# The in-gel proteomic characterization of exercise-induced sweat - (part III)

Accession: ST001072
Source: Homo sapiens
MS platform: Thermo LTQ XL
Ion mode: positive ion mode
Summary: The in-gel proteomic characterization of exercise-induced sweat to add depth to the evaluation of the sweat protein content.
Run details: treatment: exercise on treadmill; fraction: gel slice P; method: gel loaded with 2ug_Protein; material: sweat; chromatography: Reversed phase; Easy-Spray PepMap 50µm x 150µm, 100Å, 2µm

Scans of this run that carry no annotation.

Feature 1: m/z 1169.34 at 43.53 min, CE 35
* mz:782.16 int:307
* mz:857.84 int:490
* mz:943.64 int:244
* mz:968.75 int:999
* mz:969.57 int:450
* mz:1017.19 int:409
* mz:1017.81 int:347
* mz:1018.49 int:183
* mz:1025.81 int:551
* mz:1044.26 int:238
* mz:1045.99 int:480
* mz:1046.97 int:214
* mz:1067.70 int:305
* mz:1088.86 int:543
* mz:1120.70 int:194
* mz:1127.88 int:199
* mz:1132.75 int:179
* mz:1150.05 int:191
* mz:1153.20 int:911

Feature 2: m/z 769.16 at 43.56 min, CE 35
* mz:572.40 int:446
* mz:587.18 int:487
* mz:654.28 int:690
* mz:656.68 int:720
* mz:698.07 int:999
* mz:703.88 int:441
* mz:714.34 int:685
* mz:751.30 int:474
* mz:754.09 int:309
* mz:757.46 int:386

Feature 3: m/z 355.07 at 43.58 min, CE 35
* mz:267.01 int:999
* mz:269.02 int:21
* mz:284.45 int:20
* mz:285.09 int:139
* mz:314.05 int:12
* mz:319.05 int:12
* mz:336.36 int:26
* mz:337.07 int:71
* mz:338.07 int:12
* mz:339.07 int:50

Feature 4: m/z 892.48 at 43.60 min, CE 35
* mz:730.37 int:319
* mz:807.86 int:174
* mz:834.88 int:197
* mz:838.31 int:360
* mz:852.88 int:186
* mz:854.42 int:559
* mz:855.66 int:323
* mz:856.94 int:999
* mz:858.20 int:225
* mz:867.28 int:699
* mz:869.57 int:250
* mz:870.58 int:216
* mz:872.99 int:299
* mz:873.76 int:218
* mz:874.41 int:441
* mz:875.14 int:523
* mz:878.07 int:751

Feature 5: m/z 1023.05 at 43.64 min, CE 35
* mz:782.29 int:342
* mz:857.90 int:340
* mz:922.58 int:275
* mz:938.77 int:313
* mz:952.91 int:145
* mz:963.92 int:137
* mz:968.93 int:999
* mz:991.34 int:257
* mz:1000.92 int:192
* mz:1009.09 int:160

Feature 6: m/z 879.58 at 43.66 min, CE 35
* mz:692.37 int:379
* mz:721.39 int:105
* mz:783.21 int:206
* mz:824.16 int:117
* mz:837.23 int:139
* mz:840.88 int:999
* mz:854.20 int:234
* mz:856.71 int:322
* mz:861.39 int:131
* mz:865.65 int:117
* mz:867.09 int:115

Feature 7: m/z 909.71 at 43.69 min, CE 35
* mz:775.55 int:243
* mz:782.13 int:475
* mz:782.82 int:175
* mz:837.04 int:310
* mz:857.79 int:138
* mz:877.16 int:126
* mz:879.22 int:999
* mz:879.84 int:313
* mz:881.39 int:165
* mz:892.44 int:190
* mz:893.31 int:225
* mz:895.04 int:517
* mz:895.65 int:295

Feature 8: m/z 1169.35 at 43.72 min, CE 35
* mz:857.69 int:421
* mz:938.64 int:282
* mz:953.06 int:315
* mz:968.73 int:945
* mz:1017.24 int:525
* mz:1017.95 int:382
* mz:1025.72 int:465
* mz:1033.64 int:277
* mz:1046.28 int:659
* mz:1067.78 int:300
* mz:1088.70 int:629
* mz:1101.86 int:311
* mz:1120.74 int:359
* mz:1139.69 int:283
* mz:1152.59 int:351
* mz:1153.25 int:999

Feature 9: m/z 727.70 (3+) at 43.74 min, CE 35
* mz:414.03 int:77
* mz:484.79 int:61
* mz:485.57 int:63
* mz:513.17 int:84
* mz:595.83 int:66
* mz:613.34 int:53
* mz:631.50 int:56
* mz:640.80 int:55
* mz:642.27 int:61
* mz:646.81 int:153
* mz:668.96 int:54
* mz:683.03 int:91
* mz:688.68 int:137
* mz:702.03 int:97
* mz:707.41 int:143
* mz:709.48 int:194
* mz:710.53 int:186
* mz:716.50 int:256
* mz:762.05 int:321
* mz:762.70 int:384
* mz:817.85 int:129
* mz:826.82 int:999
* mz:876.08 int:371
* mz:876.87 int:221
* mz:939.58 int:89
* mz:969.38 int:310
* mz:970.22 int:68
* mz:1012.83 int:55

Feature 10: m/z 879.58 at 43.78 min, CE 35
* mz:692.38 int:304
* mz:721.35 int:88
* mz:782.83 int:99
* mz:837.23 int:84
* mz:838.43 int:83
* mz:840.93 int:999
* mz:854.25 int:170
* mz:856.60 int:235

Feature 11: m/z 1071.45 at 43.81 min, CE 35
* mz:910.44 int:482
* mz:978.86 int:201
* mz:995.39 int:235
* mz:1000.94 int:230
* mz:1017.31 int:259
* mz:1020.94 int:261
* mz:1039.37 int:234
* mz:1042.92 int:227
* mz:1043.86 int:204
* mz:1047.28 int:251
* mz:1049.87 int:999
* mz:1054.03 int:456
* mz:1054.96 int:206

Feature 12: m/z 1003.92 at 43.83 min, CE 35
* mz:892.48 int:106
* mz:897.12 int:94
* mz:926.10 int:92
* mz:929.60 int:260
* mz:937.65 int:153
* mz:942.79 int:228
* mz:948.00 int:88
* mz:955.23 int:88
* mz:957.05 int:115
* mz:961.10 int:425
* mz:961.91 int:104
* mz:962.81 int:85
* mz:964.63 int:95
* mz:966.41 int:85
* mz:971.32 int:121
* mz:973.43 int:237
* mz:974.98 int:322
* mz:975.72 int:172
* mz:976.95 int:121
* mz:979.37 int:116
* mz:980.21 int:145
* mz:980.95 int:97
* mz:982.95 int:124
* mz:984.12 int:257
* mz:985.01 int:139
* mz:985.65 int:210
* mz:987.78 int:999
* mz:989.74 int:103
